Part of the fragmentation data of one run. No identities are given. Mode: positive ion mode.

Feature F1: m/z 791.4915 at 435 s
198.975 1
563.500 3
661.348 2
735.432 5
736.431 2
791.491 100

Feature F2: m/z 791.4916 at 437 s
563.499 6
735.435 3
791.490 100

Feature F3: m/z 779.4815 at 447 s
198.974 42
216.986 10
299.066 6
355.071 20
356.068 10
357.068 8
371.106 7
549.491 6
550.500 7
779.483 100

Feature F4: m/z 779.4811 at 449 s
198.975 42
216.988 8
355.068 8
356.072 7
357.062 5
361.029 4
549.488 8
776.517 4
779.479 100

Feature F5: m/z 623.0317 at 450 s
393.971 18
413.978 11
415.971 11
455.988 17
475.996 15
477.989 30
540.006 87
541.008 10
558.018 30
623.031 100

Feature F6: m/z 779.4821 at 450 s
198.976 66
199.978 8
216.984 4
223.061 5
285.006 5
501.262 7
523.243 7
549.491 12
550.490 7
779.482 100

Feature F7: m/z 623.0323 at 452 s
393.971 15
413.977 12
415.971 11
455.986 15
475.993 16
477.988 30
540.006 78
541.008 12
558.016 31
623.032 100

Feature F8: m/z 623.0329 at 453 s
331.954 11
393.970 17
415.974 12
455.989 15
475.994 16
477.989 28
540.006 86
541.007 14
558.015 26
623.032 100

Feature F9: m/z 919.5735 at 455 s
195.005 5
779.486 7
863.515 4
864.505 4
919.576 100

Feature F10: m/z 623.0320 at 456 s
331.956 10
393.971 22
413.977 13
415.975 11
455.987 13
475.994 21
477.990 30
540.006 85
558.016 36
623.032 100

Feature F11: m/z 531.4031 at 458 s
105.001 100
345.213 13
529.356 13

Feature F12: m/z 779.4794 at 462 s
198.975 71
216.987 8
301.214 5
501.251 7
523.243 6
777.482 6
779.482 100

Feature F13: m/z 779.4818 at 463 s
198.976 65
501.266 7
511.239 5
523.245 5
549.482 6
779.482 100

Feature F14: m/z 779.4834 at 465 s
176.997 4
195.004 6
198.975 43
216.986 8
437.197 4
501.269 6
523.240 5
524.272 4
549.485 4
779.481 100

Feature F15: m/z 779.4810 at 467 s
198.975 59
501.261 8
591.537 4
779.482 100

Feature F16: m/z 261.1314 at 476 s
259.116 12
261.132 100

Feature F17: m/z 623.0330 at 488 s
331.953 7
393.969 10
415.977 10
455.986 15
475.992 15
477.988 28
540.005 83
541.014 8
558.014 26
623.031 100

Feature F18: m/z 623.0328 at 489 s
393.969 18
413.977 16
415.973 11
455.990 23
475.995 19
477.987 43
540.006 99
541.008 14
558.017 39
623.030 100

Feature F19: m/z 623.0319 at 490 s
393.972 18
413.976 10
415.971 14
455.989 16
475.995 14
477.992 31
540.008 81
558.020 27
620.442 10
623.033 100

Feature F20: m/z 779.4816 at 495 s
198.975 60
216.985 5
301.218 4
501.252 3
523.245 5
777.463 3
777.535 4
779.481 100

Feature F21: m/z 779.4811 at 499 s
176.997 5
195.003 4
198.976 60
199.978 5
216.988 8
511.237 4
523.238 4
779.483 100

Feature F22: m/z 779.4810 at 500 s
198.975 68
216.987 11
437.197 3
501.259 3
523.245 6
761.462 3
779.483 100

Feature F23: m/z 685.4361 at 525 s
685.436 100

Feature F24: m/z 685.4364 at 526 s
685.436 100

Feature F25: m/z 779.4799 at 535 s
198.975 55
216.985 8
301.218 4
523.239 5
779.482 100

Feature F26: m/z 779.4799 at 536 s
198.974 62
216.985 8
301.210 5
501.258 7
523.240 6
524.232 5
779.482 100

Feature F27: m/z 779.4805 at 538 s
198.975 58
199.978 3
216.986 7
301.215 3
437.197 2
501.257 5
502.258 2
511.245 4
523.243 5
779.484 100

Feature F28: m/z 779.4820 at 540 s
198.975 54
216.985 9
437.201 4
489.260 4
501.252 5
511.245 3
523.245 3
779.480 100

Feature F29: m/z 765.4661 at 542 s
90.977 5
198.975 53
299.201 6
301.213 6
765.467 100

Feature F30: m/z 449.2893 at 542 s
90.980 5
447.282 10
449.288 100

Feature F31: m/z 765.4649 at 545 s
195.005 8
198.975 76
216.984 8
299.199 5
301.213 6
437.204 5
489.258 5
509.214 6
747.451 8
765.461 100

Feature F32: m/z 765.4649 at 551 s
195.003 11
198.975 58
216.923 3
216.987 12
226.951 14
299.200 3
487.247 3
509.224 4
691.434 3
765.464 100

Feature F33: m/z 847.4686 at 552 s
198.975 31
216.980 3
226.951 5
523.241 4
765.462 3
779.402 4
779.482 100
780.489 37
781.488 9
847.465 3

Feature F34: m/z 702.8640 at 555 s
90.978 7
158.964 28
226.952 100
227.953 3
294.939 7
362.927 17
430.915 10
563.506 2

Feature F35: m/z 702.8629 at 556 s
90.979 3
158.964 28
226.952 100
227.957 3
294.940 5
362.927 15
363.930 3
430.911 8
563.500 8
564.519 3

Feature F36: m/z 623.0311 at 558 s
393.973 15
413.976 9
415.973 13
455.985 12
475.994 17
477.988 34
540.007 89
541.010 11
558.017 22
623.033 100

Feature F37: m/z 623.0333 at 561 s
331.954 9
393.970 14
413.975 10
455.988 16
475.995 18
477.988 29
540.005 80
541.008 10
558.017 25
623.033 100

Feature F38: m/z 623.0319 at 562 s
393.971 19
413.976 9
415.972 11
455.986 18
475.992 16
477.989 30
540.006 84
541.007 12
558.017 28
623.032 100

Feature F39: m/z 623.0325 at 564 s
331.955 10
393.972 15
413.977 11
415.974 11
455.988 14
475.994 16
477.989 32
540.007 84
558.016 25
623.032 100

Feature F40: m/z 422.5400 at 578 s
131.004 74
149.013 100
167.026 47
321.037 18

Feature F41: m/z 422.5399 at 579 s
86.976 38
131.002 100
149.010 93
167.022 93

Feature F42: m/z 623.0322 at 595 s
331.954 10
393.970 19
413.976 12
415.972 14
455.988 17
475.995 19
477.990 36
540.006 86
558.016 30
623.032 100

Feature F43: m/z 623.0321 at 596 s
393.972 19
413.976 11
415.972 12
455.989 15
475.995 18
477.990 32
540.006 88
541.011 12
558.016 32
623.033 100

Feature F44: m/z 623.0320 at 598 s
393.971 16
413.978 10
415.973 9
455.988 15
475.993 16
477.990 31
540.006 77
541.010 10
558.018 25
623.032 100

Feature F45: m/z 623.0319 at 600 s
393.970 16
413.977 10
415.973 12
455.987 13
475.994 18
477.989 32
540.006 78
541.009 10
558.017 27
623.033 100

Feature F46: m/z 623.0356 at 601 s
393.972 17
413.980 10
415.975 11
455.990 15
475.997 20
477.991 34
540.009 83
541.012 11
558.021 29
623.036 100

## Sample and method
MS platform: impact HD
Run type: blank
Project: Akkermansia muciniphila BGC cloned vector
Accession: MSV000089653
